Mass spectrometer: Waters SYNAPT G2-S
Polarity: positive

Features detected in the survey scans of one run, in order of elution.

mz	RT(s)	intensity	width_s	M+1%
523.285	423	7.9e2	20	-
110.009	423	4.7e2	28	-
515.222	428	1.6e3	24	-
339.268	428	1.4e3	28	-
308.207	428	7.4e2	32	-
495.219	428	7.2e2	20	-
467.223	428	6.7e2	36	-
102.955	428	4.3e2	92	-
389.193	428	3.9e2	40	-
174.092	428	3.1e2	32	-
279.232	431	1.0e3	23	-
289.177	431	9.1e2	20	-
363.213	431	3.6e2	36	-
267.194	431	3.6e2	33	-
339.178	435	9.6e2	15	-
383.165	435	7.6e2	16	-
281.185	435	6.7e2	33	-
439.227	435	6.7e2	32	-
393.220	435	2.0e2	48	-
217.032	439	1.9e3	16	-
115.964	439	1.5e3	254	-
495.256	439	1.4e3	16	-
156.890	439	4.6e2	68	-
303.160	443	1.4e3	13	-
359.181	443	1.1e3	20	-
319.190	443	5.9e2	32	-
481.278	443	5.1e2	20	-
295.187	443	2.7e2	36	-
497.276	448	2.8e2	21	-
449.249	451	1.3e3	16	-
405.227	451	7.2e2	28	-
277.178	456	6.7e2	60	-
497.233	456	6.3e2	28	-
225.148	456	4.3e2	23	-
140.994	456	3.6e2	84	-
125.071	456	1.7e2	31	-
317.136	459	1.6e3	12	-
141.983	459	1.3e3	158	-
367.208	463	1.8e3	15	-
414.271	463	4.9e2	25	-
305.172	463	3.3e2	44	-
311.183	463	2.8e2	23	-
327.194	463	2.0e2	31	-
271.149	463	1.6e2	15	-
293.172	467	1.2e3	28	-
195.121	467	2.7e2	33	-
337.199	471	4.7e2	40	-
288.922	471	4.5e2	76	-
443.201	471	3.1e2	33	-
337.235	476	1.0e3	23	-
174.087	476	4.1e2	31	-
311.124	476	3.3e2	79	-
263.161	476	3.1e2	36	-
323.217	476	1.8e2	40	-
100.957	479	1.5e3	178	-
235.167	479	7.0e2	28	-
286.310	479	6.2e2	40	-
220.934	479	4.1e2	71	-
174.091	479	3.8e2	41	-
385.177	484	1.8e3	48	23
351.213	484	1.3e3	25	-
259.166	484	1.1e3	15	-
299.182	484	3.9e2	36	-
663.333	484	2.6e2	20	-
436.344	487	8.1e2	20	43
117.960	487	7.7e2	162	-
325.196	487	4.4e2	36	-
230.141	487	3.7e2	76	-
305.207	487	3.1e2	56	-
261.182	487	2.3e2	23	-
331.224	487	1.5e2	25	-
249.182	491	1.6e3	20	-
339.250	491	9.9e2	16	-
299.220	491	5.7e2	28	-
174.080	491	3.7e2	25	-
291.193	491	3.6e2	56	-
245.135	491	1.6e2	40	-
325.199	495	1.1e3	36	-
321.204	495	9.3e2	20	-
251.126	495	4.0e2	21	-
250.179	495	2.7e2	28	-
137.108	495	1.9e2	40	-
124.965	499	1.1e3	109	-
329.208	499	5.9e2	56	-
165.991	499	3.9e2	89	-
258.150	499	3.0e2	33	-
146.980	499	2.9e2	40	-
107.060	499	1.5e2	25	-
243.136	504	8.3e2	13	-
365.230	504	4.3e2	25	-
231.122	504	3.0e2	44	-
235.168	507	7.7e2	12	-
178.122	507	3.3e2	84	-
218.107	507	2.3e2	28	-
293.209	512	9.8e2	25	-
315.193	512	4.8e2	45	-
163.076	515	1.1e3	17	-
236.169	515	6.0e2	84	-
126.960	515	4.9e2	45	-
638.387	519	1.7e3	20	-
353.230	519	1.7e3	20	-
581.337	519	1.5e3	15	-
279.193	519	1.4e3	80	28
317.207	519	7.1e2	41	-
605.387	519	6.3e2	24	-
311.200	519	4.3e2	25	-
278.902	519	4.3e2	61	-
478.277	524	1.7e3	20	-
815.488	524	1.5e3	17	-
552.327	527	1.2e3	17	-
351.153	527	7.8e2	28	-
319.224	527	5.8e2	73	-
300.885	527	5.3e2	93	-
570.864	532	7.7e2	17	-
349.236	532	6.9e2	28	-
262.114	532	2.4e2	40	-
429.318	540	1.3e3	15	-
678.478	540	9.6e2	20	-
551.433	540	7.1e2	28	-
383.180	540	4.1e2	28	-
577.515	540	3.1e2	28	-
346.787	540	3.1e2	43	-
602.519	540	2.6e2	25	-
619.436	544	9.5e2	43	-
282.221	544	8.2e2	88	-
282.279	544	7.6e2	32	-
236.166	544	6.6e2	24	-
536.166	544	5.9e2	32	54
104.071	544	4.4e2	93	-
156.043	544	4.2e2	144	-
770.849	544	4.0e2	45	-
311.127	544	3.9e2	43	-
290.074	544	3.4e2	53	-
227.127	544	3.2e2	15	-
280.097	544	2.8e2	84	-
371.162	544	2.5e2	28	-
438.287	547	7.9e2	15	-
242.847	547	5.3e2	101	-
339.157	547	5.2e2	36	-
634.876	547	5.1e2	91	-
221.115	547	3.3e2	127	-
310.835	547	3.0e2	43	-
577.372	547	3.0e2	23	-
245.137	547	2.8e2	28	-
291.156	547	2.8e2	103	-
139.098	547	2.8e2	33	-
531.384	552	1.3e3	13	-
575.411	552	8.9e2	20	-
343.221	552	8.3e2	36	-
376.317	552	7.9e2	25	-
399.213	552	7.5e2	16	-
420.885	552	5.1e2	40	-
134.071	552	3.6e2	87	-
191.105	552	3.6e2	88	-
592.809	552	3.4e2	69	-
174.092	552	3.4e2	45	-
305.245	555	1.8e3	25	17
374.302	555	7.6e2	21	-
827.700	555	5.5e2	28	-
307.223	555	5.3e2	25	-
224.028	555	5.3e2	73	-
601.521	555	5.1e2	48	-
660.798	555	3.4e2	33	-
171.063	555	2.8e2	32	-
207.100	555	2.4e2	33	-
430.913	560	1.7e3	108	-
230.248	560	7.8e2	99	-
174.082	560	7.8e2	217	-
166.084	560	7.5e2	68	-
320.863	560	7.4e2	112	-
157.084	560	7.0e2	67	-
220.112	560	6.5e2	116	-
138.055	560	5.6e2	36	-
545.401	560	5.3e2	20	-
702.863	560	5.3e2	45	-
622.469	560	4.6e2	32	-
601.514	560	4.5e2	69	-
270.977	560	4.4e2	64	-
623.472	560	3.7e2	21	-
488.872	560	3.4e2	87	-
524.823	560	3.3e2	56	-
325.234	560	3.2e2	43	-
322.867	560	3.2e2	78	-
582.783	560	3.0e2	32	-
592.814	560	2.4e2	28	-
377.203	560	2.3e2	36	-
360.361	560	2.2e2	36	-
365.103	560	2.2e2	28	-
336.837	560	1.9e2	56	-
158.153	560	1.8e2	35	-
171.149	564	1.7e3	108	17
105.954	564	1.2e3	99	-
187.126	564	1.1e3	100	-
252.876	564	1.1e3	76	-
128.954	564	8.5e2	20	-
321.239	564	8.5e2	51	-
135.003	564	8.2e2	103	-
233.078	564	6.9e2	148	-
498.902	564	5.8e2	32	-
273.094	564	5.0e2	51	-
350.255	564	4.8e2	67	-
423.275	564	4.8e2	48	-
139.087	564	4.1e2	28	-
388.850	564	4.0e2	60	-
274.171	564	4.0e2	131	-
225.111	564	3.6e2	52	-
325.201	564	3.4e2	33	-
263.161	564	3.3e2	142	-
151.087	564	3.2e2	79	-
289.178	564	3.2e2	23	-
692.832	564	3.0e2	64	-
241.178	564	3.0e2	100	-
153.066	564	2.7e2	20	-
258.137	564	2.5e2	48	-
144.102	568	1.9e3	76	-
327.228	568	1.2e3	23	-
261.131	568	1.1e3	258	-
199.181	568	1.0e3	109	-
148.087	568	9.6e2	111	-
331.209	568	8.3e2	100	-
114.066	568	6.2e2	59	-
261.146	568	5.6e2	48	-
200.863	568	5.4e2	64	-
332.331	568	5.2e2	99	-
106.951	568	5.0e2	111	-
802.690	568	4.3e2	44	-
226.159	568	4.3e2	88	-
227.124	568	4.3e2	48	-
175.133	568	4.2e2	88	-
199.095	568	3.9e2	56	-
153.102	568	3.8e2	108	-
407.274	568	3.4e2	40	-
287.147	568	3.3e2	80	-
305.155	568	3.3e2	72	-
164.143	568	3.2e2	56	-
295.151	568	3.2e2	122	-
665.516	568	2.6e2	36	-
339.250	572	1.6e3	23	-
383.274	572	1.1e3	12	-
201.073	572	9.6e2	201	-
315.177	572	8.5e2	191	-
215.089	572	7.5e2	100	-
319.260	572	6.5e2	40	-
391.282	572	5.3e2	25	-
114.091	572	4.5e2	60	-
224.030	572	4.2e2	75	-
258.278	572	4.1e2	63	-
164.107	572	4.1e2	39	-
351.101	572	3.9e2	33	-
147.091	572	3.8e2	76	-
664.514	572	3.7e2	41	-
304.300	572	3.6e2	79	-
182.894	572	3.3e2	36	-
161.108	572	3.2e2	44	-
269.135	572	3.1e2	40	-
375.252	572	2.8e2	35	-
221.161	572	2.7e2	48	-
354.895	572	2.6e2	175	-
338.109	572	2.6e2	69	-
301.075	575	1.5e3	139	-
144.982	575	1.3e3	136	-
427.244	575	1.3e3	31	32
146.980	575	7.2e2	88	-
377.326	575	6.4e2	25	-
293.172	575	5.9e2	135	-
163.098	575	5.6e2	67	-
849.773	575	4.1e2	23	-
279.157	575	3.9e2	36	-
265.141	575	3.0e2	84	-
252.124	575	2.5e2	23	-
235.167	575	2.1e2	64	-
481.312	575	1.6e2	28	-
261.110	580	1.8e3	278	-
357.202	580	1.3e3	28	-
257.136	580	1.2e3	261	-
193.131	580	5.4e2	116	-
729.666	580	5.1e2	56	-
259.115	580	4.5e2	87	-
556.857	580	3.8e2	36	-
335.256	580	3.0e2	28	-
182.190	580	2.5e2	28	-
121.076	580	1.7e2	32	-
133.076	580	1.6e2	36	-
668.613	583	1.4e3	21	-
171.100	583	1.1e3	159	-
179.064	583	1.1e3	273	-
110.071	583	5.8e2	73	-
136.087	583	3.5e2	128	-
235.131	588	4.9e2	72	-
378.900	588	4.4e2	59	-
229.105	588	4.3e2	44	-
624.845	588	3.9e2	68	-
308.207	588	3.7e2	80	-
138.092	588	3.6e2	83	-
190.134	588	2.3e2	186	-
139.124	588	1.8e2	41	-
501.374	591	1.5e3	20	-
242.925	591	8.6e2	56	-
457.349	591	6.6e2	36	-
349.271	591	6.5e2	23	-
566.887	591	6.4e2	128	-
189.115	591	5.4e2	101	-
838.837	591	3.1e2	75	-
195.122	591	2.4e2	83	-
167.118	591	2.3e2	79	-
181.095	591	2.3e2	92	-
575.501	591	2.2e2	23	-
188.131	591	1.8e2	23	-
126.078	591	1.8e2	51	-
413.322	596	1.0e3	20	-
149.108	596	2.9e2	175	-
221.075	596	2.3e2	76	-
207.125	596	1.9e2	44	-
758.223	600	3.8e2	23	-
832.679	600	3.2e2	47	-
263.126	600	2.9e2	32	-
299.182	600	2.0e2	28	-
611.181	600	1.2e2	31	-
245.100	603	9.1e2	87	-
271.151	603	7.6e2	254	-
125.071	603	5.5e2	83	-
262.112	603	3.9e2	44	-
313.162	603	3.5e2	119	-
153.114	603	3.0e2	228	-
132.080	603	3.0e2	64	-
177.115	603	2.4e2	28	-
524.819	603	2.1e2	24	-
469.328	603	1.6e2	36	-
262.179	603	1.5e2	31	-
385.233	611	1.5e3	13	-
373.218	611	3.6e2	119	-
284.297	611	3.5e2	23	-
427.337	611	3.4e2	39	-
273.130	611	3.2e2	87	-
471.363	611	3.0e2	20	-
221.163	611	2.8e2	39	-
269.209	611	2.8e2	68	-
759.223	611	2.7e2	47	-
760.216	611	2.5e2	31	-
295.188	611	2.4e2	78	-
174.128	616	1.0e3	274	-
383.312	616	6.6e2	28	-
157.083	616	6.4e2	119	-
335.221	616	3.3e2	36	-
163.123	616	3.3e2	40	-
703.545	616	3.2e2	44	-
343.175	616	2.9e2	44	-
329.157	616	2.9e2	67	-
207.097	616	2.5e2	52	-
311.220	616	1.8e2	32	-
356.282	616	1.8e2	31	-
833.689	616	1.8e2	39	-
187.094	619	5.9e2	83	-
259.117	619	4.4e2	43	-
245.137	619	4.1e2	64	-
231.145	619	3.9e2	119	-
218.920	619	3.3e2	51	-
802.706	619	2.8e2	36	-
184.111	619	2.7e2	20	-
200.237	619	2.5e2	75	-
130.159	619	2.4e2	62	-
259.092	619	2.2e2	28	-
307.153	619	2.2e2	63	-
269.136	619	2.2e2	122	-
118.066	619	2.1e2	72	-
123.100	619	1.6e2	20	-
280.195	619	1.6e2	31	-
137.072	619	1.5e2	39	-
289.128	619	1.5e2	32	-
294.938	624	5.3e2	75	-
378.899	624	4.5e2	63	-
174.938	624	3.6e2	80	-
351.097	624	3.1e2	55	-
253.141	624	2.2e2	44	-
577.372	624	1.7e2	28	-
158.189	624	1.7e2	43	-
259.167	624	1.6e2	32	-
185.115	627	1.0e3	144	-
189.112	627	3.3e2	32	-
299.110	627	3.0e2	108	-
150.091	627	2.8e2	124	-
359.204	627	2.5e2	92	-
165.138	627	2.4e2	47	-
422.237	627	1.9e2	24	-
760.816	627	1.7e2	23	-
277.103	631	3.1e2	39	-
149.106	631	3.0e2	32	-
156.081	631	2.9e2	166	-
175.123	631	2.4e2	36	-
217.145	631	2.0e2	55	-
122.072	631	1.6e2	16	-
204.123	631	1.5e2	20	-
180.081	631	1.4e2	39	-
149.022	635	5.9e2	36	-
139.098	635	4.4e2	107	-
291.158	635	3.6e2	55	-
329.207	635	2.5e2	60	-
175.035	635	2.5e2	55	-
211.093	635	2.1e2	36	-
214.110	635	2.0e2	28	-
